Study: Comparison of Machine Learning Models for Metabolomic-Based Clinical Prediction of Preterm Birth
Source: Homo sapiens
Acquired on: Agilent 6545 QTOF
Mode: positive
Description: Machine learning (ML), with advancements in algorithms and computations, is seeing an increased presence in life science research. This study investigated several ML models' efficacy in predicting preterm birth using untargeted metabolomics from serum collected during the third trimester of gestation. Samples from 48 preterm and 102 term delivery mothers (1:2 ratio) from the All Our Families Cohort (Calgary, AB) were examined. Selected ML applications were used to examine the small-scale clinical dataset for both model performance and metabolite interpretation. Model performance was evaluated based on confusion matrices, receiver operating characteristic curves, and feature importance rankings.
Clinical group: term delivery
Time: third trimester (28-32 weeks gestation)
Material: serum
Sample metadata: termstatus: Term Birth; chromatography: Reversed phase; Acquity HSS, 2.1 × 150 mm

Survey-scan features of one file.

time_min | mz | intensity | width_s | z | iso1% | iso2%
1.23 | 158.963 | 7.1e2 | 3 | - | - | -
1.23 | 113.963 | 4.0e3 | 6 | - | - | -
1.23 | 104.039 | 2.4e3 | 7 | - | - | -
1.23 | 132.987 | 8.7e2 | 2 | - | - | -
1.24 | 192.979 | 4.6e3 | 5 | - | - | -
1.24 | 154.085 | 3.2e3 | 5 | - | - | -
1.24 | 270.107 | 1.5e3 | 6 | - | - | -
1.24 | 175.052 | 8.6e2 | 4 | - | - | -
1.24 | 145.047 | 8.3e2 | 4 | - | - | -
1.24 | 156.063 | 3.3e3 | 7 | - | - | -
1.24 | 140.031 | 1.9e3 | 6 | - | - | -
1.24 | 108.043 | 1.0e3 | 4 | - | - | -
1.25 | 205.067 | 4.5e3 | 5 | - | - | -
1.25 | 219.083 | 3.7e3 | 7 | 1 | 16 | -
1.25 | 196.042 | 3.3e3 | 7 | - | - | -
1.25 | 313.079 | 2.3e3 | 9 | - | - | -
1.25 | 240.083 | 2.3e3 | 4 | - | - | -
1.25 | 391.075 | 2.1e3 | 6 | - | - | -
1.25 | 127.047 | 1.4e3 | 7 | - | - | -
1.25 | 149.046 | 1.4e3 | 3 | - | - | -
1.25 | 208.067 | 1.2e3 | 4 | - | - | -
1.25 | 277.088 | 1.0e3 | 5 | - | - | -
1.26 | 230.063 | 2.6e3 | 4 | - | - | -
1.26 | 302.119 | 1.9e3 | 4 | 1 | 16 | -
1.26 | 315.001 | 1.4e3 | 6 | - | - | -
1.26 | 337.146 | 9.6e2 | 6 | - | - | -
1.26 | 143.117 | 9.4e2 | 3 | - | - | -
1.26 | 303.029 | 8.5e2 | 4 | - | - | -
1.26 | 259.080 | 7.1e2 | 3 | - | - | -
1.26 | 144.102 | 4.6e3 | 4 | - | - | -
1.26 | 166.085 | 4.3e3 | 4 | - | - | -
1.26 | 203.138 | 2.5e3 | 3 | - | - | -
1.26 | 242.100 | 2.2e3 | 4 | - | - | -
1.26 | 284.169 | 2.1e3 | 2 | - | - | -
1.26 | 247.078 | 2.1e3 | 7 | 1 | 26 | -
1.26 | 388.228 | 2.1e3 | 3 | - | - | -
1.26 | 219.100 | 2.0e3 | 4 | - | - | -
1.26 | 167.090 | 1.6e3 | 5 | - | - | -
1.26 | 267.057 | 1.6e3 | 3 | - | - | -
1.26 | 84.044 | 1.5e3 | 4 | - | - | -
1.26 | 162.076 | 1.2e3 | 3 | - | - | -
1.26 | 98.096 | 1.1e3 | 4 | - | - | -
1.26 | 285.179 | 1.1e3 | 4 | - | - | -
1.26 | 170.117 | 1.0e3 | 4 | - | - | -
1.26 | 108.080 | 9.4e2 | 4 | - | - | -
1.26 | 155.117 | 8.5e2 | 3 | - | - | -
1.26 | 99.091 | 7.9e2 | 4 | - | - | -
1.26 | 211.068 | 7.3e2 | 5 | - | - | -
1.26 | 201.159 | 6.8e2 | 4 | - | - | -
1.27 | 96.044 | 5.3e3 | 4 | - | - | -
1.27 | 116.106 | 5.2e3 | 3 | - | - | -
1.27 | 124.076 | 4.9e3 | 4 | - | - | -
1.27 | 186.112 | 4.7e3 | 3 | - | - | -
1.27 | 153.040 | 3.9e3 | 4 | - | - | -
1.27 | 318.118 | 3.6e3 | 2 | 1 | 14 | -
1.27 | 104.052 | 3.6e3 | 4 | - | - | -
1.27 | 176.091 | 3.5e3 | 3 | - | - | -
1.27 | 156.101 | 3.3e3 | 4 | - | - | -
1.27 | 299.195 | 3.1e3 | 3 | 1 | 17 | -
1.27 | 191.018 | 2.9e3 | 3 | - | - | -
1.27 | 187.107 | 2.6e3 | 3 | - | - | -
1.27 | 204.063 | 2.6e3 | 4 | - | - | -
1.27 | 138.090 | 2.5e3 | 4 | - | - | -
1.27 | 128.070 | 2.4e3 | 4 | - | - | -
1.27 | 172.096 | 2.4e3 | 3 | - | - | -
1.27 | 190.053 | 2.2e3 | 3 | - | - | -
1.27 | 318.078 | 2.2e3 | 4 | - | - | -
1.27 | 146.091 | 2.1e3 | 4 | - | - | -
1.27 | 194.618 | 2.0e3 | 4 | 2 | 30 | -
1.27 | 152.031 | 2.0e3 | 5 | - | - | -
1.27 | 216.122 | 2.0e3 | 3 | - | - | -
1.27 | 146.117 | 2.0e3 | 4 | - | - | -
1.27 | 228.122 | 2.0e3 | 3 | - | - | -
1.27 | 312.110 | 1.9e3 | 3 | - | - | -
1.27 | 102.127 | 1.9e3 | 4 | - | - | -
1.27 | 328.221 | 1.8e3 | 4 | 1 | 20 | -
1.27 | 170.080 | 1.7e3 | 5 | - | - | -
1.27 | 139.050 | 1.7e3 | 4 | - | - | -
1.27 | 171.112 | 1.7e3 | 4 | - | - | -
1.27 | 234.098 | 1.6e3 | 3 | - | - | -
1.27 | 293.169 | 1.6e3 | 3 | - | - | -
1.27 | 337.062 | 1.6e3 | 2 | - | - | -
1.27 | 146.081 | 1.6e3 | 3 | - | - | -
1.27 | 259.128 | 1.5e3 | 3 | - | - | -
1.27 | 114.054 | 1.4e3 | 5 | - | - | -
1.27 | 357.164 | 1.4e3 | 2 | - | - | -
1.27 | 196.096 | 1.3e3 | 4 | - | - | -
1.27 | 323.194 | 1.3e3 | 3 | - | - | -
1.27 | 288.146 | 1.2e3 | 3 | - | - | -
1.27 | 250.127 | 1.2e3 | 3 | - | - | -
1.27 | 227.103 | 1.2e3 | 4 | - | - | -
1.27 | 359.044 | 1.2e3 | 3 | - | - | -
1.27 | 200.127 | 1.2e3 | 4 | - | - | -
1.27 | 171.148 | 1.1e3 | 3 | - | - | -
1.27 | 254.122 | 1.1e3 | 2 | - | - | -
1.27 | 214.142 | 1.0e3 | 4 | - | - | -
1.27 | 217.124 | 1.0e3 | 3 | - | - | -
1.27 | 292.137 | 1.0e3 | 3 | - | - | -
1.27 | 224.089 | 1.0e3 | 4 | - | - | -
1.27 | 103.053 | 9.7e2 | 3 | - | - | -
